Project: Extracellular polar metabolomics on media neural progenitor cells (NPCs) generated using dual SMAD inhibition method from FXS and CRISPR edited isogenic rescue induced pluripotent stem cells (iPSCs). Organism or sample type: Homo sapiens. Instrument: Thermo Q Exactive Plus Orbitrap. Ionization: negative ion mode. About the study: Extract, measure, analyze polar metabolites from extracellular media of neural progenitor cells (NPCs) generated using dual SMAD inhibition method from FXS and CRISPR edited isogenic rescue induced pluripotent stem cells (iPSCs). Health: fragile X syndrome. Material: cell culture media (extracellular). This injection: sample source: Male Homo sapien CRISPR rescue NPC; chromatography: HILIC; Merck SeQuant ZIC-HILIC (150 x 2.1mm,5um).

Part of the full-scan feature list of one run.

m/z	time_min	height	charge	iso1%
91.029	9.27	7.7e5	-	-
121.040	9.27	7.5e5	-	-
118.040	9.27	7.5e5	-	-
157.051	9.27	6.7e5	-	-
171.067	9.27	6.1e5	-	-
133.051	9.27	6.1e5	-	-
130.040	9.27	5.5e5	-	-
97.028	9.27	4.4e5	-	-
144.056	9.27	2.9e5	-	-
146.035	9.27	2.5e5	-	-
173.082	9.27	2.2e5	-	-
201.077	9.27	1.7e5	-	-
94.976	9.27	1.6e5	-	-
191.057	9.27	1.3e5	-	-
183.067	9.27	1.3e5	-	-
90.985	9.27	1.3e5	-	-
134.071	9.27	1.3e5	-	-
120.019	9.27	1.3e5	-	-
156.056	9.27	1.3e5	-	-
138.030	9.27	1.2e5	-	-
205.072	9.27	1.2e5	-	-
132.019	9.27	1.2e5	-	-
199.062	9.27	1.1e5	-	-
158.071	9.27	1.1e5	-	-
177.040	9.27	1.1e5	-	-
161.082	9.27	1.0e5	-	-
96.055	9.27	1.0e5	-	-
94.003	9.27	9.7e4	-	-
158.035	9.27	9.7e4	-	-
217.072	9.27	9.0e4	-	-
133.991	9.27	8.6e4	-	-
98.035	9.27	8.4e4	-	-
140.964	9.27	7.9e4	-	-
153.055	9.27	6.5e4	-	-
110.974	9.30	1.5e5	-	-
148.062	9.30	1.3e5	-	-
162.077	9.30	1.0e5	-	-
167.057	9.30	6.8e4	-	-
187.097	9.30	6.8e4	-	-
153.030	9.30	6.6e4	-	-
215.093	9.30	6.6e4	-	-
117.054	9.30	6.5e4	-	-
220.083	9.30	5.8e4	-	-
145.013	9.32	6.6e5	-	-
132.867	9.32	7.4e4	-	-
118.903	9.32	7.3e4	-	-
78.973	9.32	6.7e4	-	-
91.039	9.32	6.1e4	-	-
151.984	9.34	9.6e4	-	-
185.111	9.34	9.1e4	-	-
181.050	9.34	6.7e4	-	-
259.013	9.37	7.7e4	-	-
114.935	9.37	6.9e4	-	-
167.034	9.37	5.8e4	-	-
193.090	9.37	5.8e4	-	-
260.999	9.37	2.1e5	-	-
473.084	9.37	7.8e4	1	17
124.039	9.39	5.6e5	-	-
120.011	9.39	3.0e5	-	-
241.012	9.39	1.4e5	-	-
163.049	9.39	6.9e4	-	-
91.029	9.42	7.0e5	-	-
121.040	9.42	6.5e5	-	-
211.073	9.42	1.3e5	-	-
240.020	9.42	9.8e4	-	-
135.019	9.42	7.8e4	-	-
93.033	9.46	5.1e5	-	-
114.935	9.49	6.2e4	-	-
134.053	9.49	6.0e4	-	-
103.002	9.51	5.8e5	-	-
94.992	9.51	3.5e5	-	-
95.012	9.51	9.6e4	-	-
94.985	9.51	6.4e4	-	-
91.029	9.54	4.1e5	-	-
175.953	9.54	7.1e4	-	-
168.066	9.56	7.0e4	-	-
85.028	9.59	5.6e5	-	-
94.976	9.59	1.9e5	-	-
333.059	9.59	7.5e4	1	13
191.093	9.59	6.0e4	-	-
89.013	9.61	1.0e5	-	-
156.056	9.61	9.0e4	-	-
79.956	9.61	8.5e4	-	-
155.035	9.61	8.2e4	-	-
185.046	9.61	6.8e4	-	-
169.051	9.61	6.0e4	-	-
121.040	9.63	6.4e5	-	-
94.992	9.63	3.7e5	-	-
239.023	9.63	8.3e4	-	-
221.012	9.66	4.3e5	1	11
201.037	9.66	1.5e5	-	-
217.029	9.66	1.3e5	-	-
359.120	9.66	1.3e5	1	31
172.949	9.66	1.1e5	-	-
138.952	9.66	1.0e5	-	-
225.985	9.66	1.0e5	-	-
161.082	9.66	9.8e4	-	-
298.990	9.66	9.6e4	-	-
132.037	9.66	9.6e4	-	-
212.937	9.66	8.9e4	-	-
170.081	9.66	7.9e4	-	-
148.006	9.66	7.4e4	-	-
170.045	9.66	6.4e4	-	-
156.066	9.66	6.0e4	-	-
122.060	9.66	5.7e4	-	-
215.032	9.68	4.4e5	-	-
317.000	9.68	7.8e4	-	-
78.958	9.68	6.9e4	-	-
219.036	9.68	6.9e4	-	-
235.013	9.68	6.5e4	-	-
118.903	9.68	6.3e4	-	-
115.002	9.70	7.6e5	-	-
122.975	9.70	3.6e5	-	-
152.034	9.70	7.8e4	-	-
235.953	9.70	5.8e4	-	-
74.992	9.73	3.2e5	-	-
134.071	9.75	1.5e5	-	-
111.055	9.75	1.1e5	-	-
94.971	9.75	1.1e5	-	-
162.030	9.75	8.8e4	-	-
182.996	9.75	7.4e4	-	-
75.993	9.75	6.8e4	-	-
167.057	9.75	6.8e4	-	-
146.064	9.75	5.9e4	-	-
126.935	9.78	7.9e5	-	-
118.040	9.78	7.3e5	-	-
148.051	9.78	7.1e5	-	-
122.035	9.78	7.0e5	-	-
157.051	9.78	6.8e5	-	-
134.035	9.78	6.3e5	-	-
92.024	9.78	5.9e5	-	-
171.067	9.78	5.8e5	-	-
88.039	9.78	5.7e5	-	-
136.050	9.78	5.6e5	-	-
159.067	9.78	5.1e5	-	-
105.045	9.78	4.9e5	-	-
130.040	9.78	4.9e5	-	-
133.051	9.78	4.8e5	-	-
108.019	9.78	4.3e5	-	-
175.062	9.78	4.3e5	-	-
74.023	9.78	4.2e5	-	-
82.040	9.78	3.8e5	-	-
124.050	9.78	3.5e5	-	-
150.066	9.78	3.4e5	-	-
189.077	9.78	3.2e5	-	-
162.066	9.78	3.2e5	-	-
187.062	9.78	3.0e5	-	-
149.046	9.78	2.9e5	-	-
110.035	9.78	2.8e5	-	-
160.051	9.78	2.8e5	-	-
172.062	9.78	2.7e5	-	-
119.024	9.78	2.4e5	-	-
198.078	9.78	2.3e5	-	-
173.046	9.78	2.3e5	-	-
177.077	9.78	2.3e5	-	-
146.071	9.78	2.2e5	-	-
99.019	9.78	2.1e5	-	-
190.073	9.78	1.9e5	-	-
214.073	9.78	1.9e5	-	-
158.046	9.78	1.8e5	-	-
116.024	9.78	1.8e5	-	-
108.055	9.78	1.7e5	-	-
152.045	9.78	1.7e5	-	-
201.077	9.78	1.6e5	-	-
213.089	9.78	1.6e5	-	-
164.046	9.78	1.6e5	-	-
123.019	9.78	1.5e5	-	-
96.055	9.78	1.4e5	-	-
166.061	9.78	1.4e5	-	-
183.067	9.78	1.4e5	-	-
185.082	9.78	1.3e5	-	-
150.030	9.78	1.3e5	-	-
133.059	9.78	1.3e5	-	-
148.062	9.78	1.3e5	-	-
200.093	9.78	1.3e5	-	-
164.082	9.78	1.2e5	-	-
176.057	9.78	1.2e5	-	-
161.082	9.78	1.2e5	-	-
178.061	9.78	1.1e5	-	-
212.093	9.78	1.1e5	-	-
204.088	9.78	1.0e5	-	-
140.045	9.78	1.0e5	-	-
212.057	9.78	9.9e4	-	-
162.077	9.78	9.9e4	-	-
199.061	9.78	9.3e4	-	-
176.046	9.78	9.2e4	-	-
135.066	9.78	9.0e4	-	-
170.046	9.78	8.6e4	-	-
104.024	9.78	8.2e4	-	-
153.030	9.78	8.2e4	-	-
165.077	9.78	8.1e4	-	-
177.040	9.78	8.0e4	-	-
169.051	9.78	7.7e4	-	-
178.072	9.78	7.6e4	-	-
141.066	9.78	7.4e4	-	-
131.090	9.78	6.5e4	-	-
126.018	9.78	6.4e4	-	-
129.031	9.80	3.6e5	-	-
134.017	9.80	2.3e5	-	-
225.089	9.80	1.5e5	1	5
228.089	9.80	1.4e5	-	-
119.060	9.80	1.2e5	-	-
172.949	9.80	1.1e5	-	-
185.046	9.80	7.7e4	-	-
187.097	9.80	6.1e4	-	-
174.040	9.80	6.0e4	-	-
97.028	9.82	3.7e5	-	-
163.049	9.82	6.3e4	-	-
145.061	9.85	7.5e5	-	-
80.964	9.85	5.5e5	-	-
169.097	9.85	2.6e5	-	-
252.930	9.85	8.0e4	-	-
185.154	9.85	6.7e4	-	-
157.030	9.85	6.7e4	-	-
134.959	9.87	1.1e5	-	-
91.029	9.90	7.9e5	-	-
126.935	9.90	7.7e5	-	-
152.985	9.90	1.9e5	-	-
174.066	9.90	1.5e5	-	-
162.077	9.90	1.1e5	-	-
134.071	9.90	1.1e5	-	-
191.093	9.90	9.4e4	-	-
140.045	9.90	9.0e4	-	-
175.953	9.90	8.0e4	-	-
269.116	9.90	5.9e4	-	-
94.992	9.92	4.5e5	-	-
74.992	9.92	3.6e5	-	-
174.961	9.92	2.7e5	-	-
94.976	9.92	1.8e5	-	-
76.990	9.92	9.0e4	-	-
193.090	9.92	8.4e4	-	-
377.086	9.94	1.0e5	-	-
131.045	9.94	7.8e4	-	-
95.009	9.94	7.4e4	-	-
102.026	9.97	7.8e4	-	-
241.980	9.97	7.1e4	-	-
155.946	9.99	6.7e5	-	-
126.935	9.99	6.6e5	-	-
156.943	9.99	4.7e5	-	-
78.965	9.99	3.7e5	-	-
148.961	9.99	7.4e4	-	-
129.031	10.02	3.7e5	-	-
143.070	10.02	8.7e4	-	-
187.108	10.02	7.8e4	-	-
217.109	10.02	5.9e4	-	-
93.033	10.04	5.0e5	-	-
251.097	10.04	4.2e5	1	21
233.086	10.04	2.6e5	-	-
194.939	10.04	2.1e5	-	-
126.935	10.06	7.9e5	-	-
112.050	10.06	3.3e5	-	-
130.035	10.06	9.7e4	-	-
162.030	10.06	7.2e4	-	-
135.066	10.06	7.0e4	-	-
153.030	10.06	6.8e4	-	-
91.029	10.09	6.0e5	-	-
80.964	10.09	5.6e5	-	-
147.067	10.09	4.5e5	-	-
74.992	10.09	3.9e5	-	-
198.078	10.09	2.1e5	-	-
264.101	10.09	2.0e5	-	-
150.030	10.09	1.0e5	-	-
138.030	10.09	9.5e4	-	-
119.060	10.09	9.4e4	-	-
96.055	10.09	9.1e4	-	-
156.056	10.09	8.1e4	-	-
203.056	10.09	8.1e4	-	-
203.093	10.09	8.1e4	-	-
212.093	10.09	7.4e4	-	-
89.013	10.09	7.1e4	-	-
132.019	10.09	7.1e4	-	-
156.066	10.09	6.7e4	-	-
149.035	10.09	6.6e4	-	-
199.073	10.09	6.2e4	-	-
158.035	10.09	6.1e4	-	-
121.040	10.11	7.4e5	-	-
94.976	10.11	1.8e5	-	-
161.082	10.11	1.2e5	-	-
150.041	10.11	6.1e4	-	-
233.924	10.11	5.2e5	-	-
213.984	10.13	8.6e4	-	-
235.953	10.13	5.9e4	-	-
283.104	10.16	1.1e5	1	24
93.033	10.21	4.7e5	-	-
97.028	10.21	3.7e5	-	-
234.921	10.21	3.5e5	-	-
119.024	10.21	1.7e5	-	-
427.061	10.21	1.2e5	1	33
313.931	10.21	9.3e4	-	-
152.970	10.21	7.9e4	-	-
265.093	10.21	7.4e4	-	-
103.998	10.21	7.0e4	-	-
141.066	10.21	6.6e4	-	-
122.060	10.21	6.5e4	-	-
146.054	10.23	1.0e5	-	-
126.019	10.23	8.9e4	-	-
162.959	10.23	8.1e4	-	-
165.066	10.23	6.1e4	-	-
94.992	10.25	4.3e5	-	-
312.899	10.25	1.3e5	-	-
95.012	10.25	9.2e4	-	-
147.055	10.25	7.5e4	-	-
93.033	10.28	5.1e5	-	-
138.066	10.28	2.2e5	-	-
156.056	10.28	9.9e4	-	-
164.082	10.28	9.9e4	-	-
203.056	10.28	8.3e4	-	-
303.083	10.28	6.6e4	-	-
91.029	10.30	5.9e5	-	-
185.082	10.30	1.2e5	-	-
211.073	10.30	8.4e4	-	-
120.971	10.30	7.9e4	-	-
175.953	10.30	6.9e4	-	-
204.088	10.30	6.9e4	-	-
429.056	10.30	6.6e4	-	-
199.073	10.30	6.3e4	-	-
181.050	10.30	6.2e4	-	-
219.562	10.33	5.6e5	2	19
87.007	10.35	7.5e5	-	-
135.066	10.35	1.1e5	-	-
191.057	10.35	1.0e5	-	-
425.081	10.35	9.3e4	1	16
162.077	10.37	8.4e4	-	-
94.950	10.37	6.9e4	-	-
94.983	10.40	1.4e5	-	-
156.066	10.42	6.7e4	-	-
111.044	10.42	5.9e4	-	-
79.956	10.45	6.0e4	-	-
167.034	10.45	5.8e4	-	-
87.007	10.47	7.1e5	-	-
91.029	10.47	5.0e5	-	-
180.957	10.47	8.8e4	-	-
162.959	10.47	7.5e4	-	-
93.033	10.52	4.6e5	-	-
370.869	10.52	2.4e5	1	32
168.980	10.52	1.5e5	-	-
392.863	10.52	9.2e4	-	-
96.976	10.54	7.5e5	-	-
156.951	10.54	9.7e4	-	-
148.961	10.54	8.9e4	-	-
78.958	10.54	7.1e4	-	-
168.066	10.54	6.0e4	-	-
72.008	10.54	5.9e4	-	-
293.891	10.55	2.6e5	-	-
135.019	10.57	5.8e4	-	-
144.056	10.59	2.5e5	-	-
166.061	10.59	1.3e5	-	-
138.030	10.59	1.1e5	-	-
183.067	10.59	1.1e5	-	-
191.093	10.59	8.8e4	-	-
134.972	10.59	8.3e4	-	-
126.018	10.59	6.3e4	-	-
91.029	10.61	7.1e5	-	-
118.040	10.61	6.5e5	-	-
94.992	10.61	5.2e5	-	-
159.067	10.61	4.7e5	-	-
175.062	10.61	3.8e5	-	-
328.925	10.61	2.0e5	-	-
146.035	10.61	1.9e5	-	-
133.040	10.61	1.9e5	-	-
294.888	10.61	1.8e5	-	-
201.077	10.61	1.7e5	-	-
210.078	10.61	1.5e5	-	-
123.019	10.61	1.5e5	-	-
120.019	10.61	1.2e5	-	-
119.060	10.61	1.1e5	-	-
142.040	10.61	1.1e5	-	-
203.056	10.61	1.1e5	-	-
158.071	10.61	9.5e4	-	-
176.082	10.61	8.3e4	-	-
209.934	10.61	8.2e4	-	-
147.055	10.61	7.6e4	-	-
218.068	10.61	6.2e4	-	-
311.902	10.64	1.9e5	-	-
158.046	10.64	1.6e5	-	-
150.030	10.64	1.6e5	-	-
134.071	10.64	1.3e5	-	-
174.066	10.64	1.2e5	-	-
172.949	10.64	9.7e4	-	-
140.045	10.64	8.4e4	-	-
97.003	10.64	7.8e4	-	-
110.043	10.64	7.7e4	-	-
84.019	10.64	6.7e4	-	-
137.046	10.64	6.4e4	-	-
98.035	10.64	6.2e4	-	-
117.045	10.64	6.0e4	-	-
173.046	10.66	2.5e5	-	-
164.046	10.66	2.0e5	-	-
152.045	10.66	1.6e5	-	-
161.082	10.66	1.3e5	-	-
200.093	10.66	1.3e5	-	-
76.003	10.66	1.2e5	-	-
200.057	10.66	1.2e5	-	-
132.019	10.66	1.1e5	-	-
177.041	10.66	9.0e4	-	-
172.965	10.66	8.7e4	-	-
170.046	10.66	8.7e4	-	-
169.051	10.66	7.8e4	-	-
149.035	10.66	7.4e4	-	-
155.045	10.66	6.5e4	-	-
